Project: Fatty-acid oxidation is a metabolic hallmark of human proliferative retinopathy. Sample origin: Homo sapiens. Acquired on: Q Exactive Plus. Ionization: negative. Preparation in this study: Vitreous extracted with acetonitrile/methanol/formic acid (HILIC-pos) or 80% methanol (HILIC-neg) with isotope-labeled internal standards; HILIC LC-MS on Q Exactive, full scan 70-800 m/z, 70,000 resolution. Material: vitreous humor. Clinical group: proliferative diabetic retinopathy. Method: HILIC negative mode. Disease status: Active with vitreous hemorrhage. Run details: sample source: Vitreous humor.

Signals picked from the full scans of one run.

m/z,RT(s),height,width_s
95.980,655,4.5e5,31
172.950,655,4.2e5,6
212.066,656,1.6e5,9
234.929,659,2.9e5,249
212.065,659,1.8e5,37
89.024,660,1.3e6,2
136.991,660,3.6e5,19
325.019,660,1.5e5,70
116.929,661,4.5e5,38
105.019,663,3.4e5,8
76.970,664,1.6e6,2
89.024,664,1.3e6,4
172.951,664,4.3e5,5
212.067,664,1.5e5,6
89.024,665,1.3e6,4
76.970,666,1.5e6,2
76.970,667,1.6e6,2
172.950,668,3.7e5,5
212.086,669,1.9e5,28
76.970,669,1.4e6,2
89.024,670,1.3e6,3
172.951,671,3.7e5,8
76.970,672,1.6e6,2
89.024,672,1.2e6,2
228.370,672,1.4e5,3
95.980,673,4.8e5,17
89.024,673,1.2e6,2
172.951,673,4.3e5,8
293.945,673,3.8e5,246
212.067,673,1.4e5,4
247.041,674,2.8e5,182
155.947,675,8.7e5,30
76.970,676,1.6e6,5
89.024,676,1.1e6,2
172.951,677,4.0e5,8
89.024,677,1.2e6,2
76.970,679,1.6e6,4
212.067,679,1.3e5,4
76.970,682,1.5e6,3
89.024,682,1.3e6,5
172.952,683,3.7e5,3
89.024,684,1.1e6,2
76.970,684,1.5e6,2
172.951,685,3.7e5,8
335.902,685,1.5e5,102
76.970,686,1.7e6,3
115.004,686,1.6e5,14
172.950,687,3.5e5,2
120.022,687,1.7e5,22
76.970,687,1.3e6,1
89.024,687,1.3e6,3
76.970,689,1.7e6,2
155.947,689,8.1e5,27
234.976,689,2.2e5,302
212.085,689,1.6e5,11
234.922,690,1.7e6,263
173.009,690,4.6e5,54
172.950,690,3.8e5,5
136.991,690,3.7e5,16
101.024,691,1.6e5,7
161.046,691,2.5e5,2
76.970,692,1.7e6,2
89.024,692,1.3e6,4
294.943,693,2.5e5,252
212.084,693,1.6e5,19
95.980,693,4.3e5,6
396.866,694,1.5e5,92
172.951,694,3.7e5,9
115.004,695,1.4e5,6
76.970,696,1.7e6,2
76.970,696,1.5e6,1
172.968,700,1.9e5,11
76.970,701,1.5e6,2
212.064,701,1.5e5,14
208.935,701,4.9e5,233
172.951,701,3.9e5,13
76.970,702,1.5e6,2
258.921,702,1.6e5,28
172.952,702,3.8e5,6
116.929,702,3.6e5,11
336.899,702,5.1e5,169
293.891,703,1.3e6,208
187.548,706,1.5e5,7
89.024,706,1.1e6,4
89.024,707,1.1e6,1
209.041,707,9.0e5,11
187.046,707,7.1e5,9
165.051,707,4.2e5,10
116.929,707,3.1e5,6
76.970,708,1.6e6,9
172.950,708,3.9e5,6
209.543,708,2.7e5,9
172.951,711,3.7e5,9
212.065,711,1.4e5,9
76.970,715,1.4e6,2
373.865,715,1.3e5,20
89.024,715,1.0e6,2
172.951,715,3.5e5,8
212.065,715,1.4e5,10
76.970,716,1.5e6,2
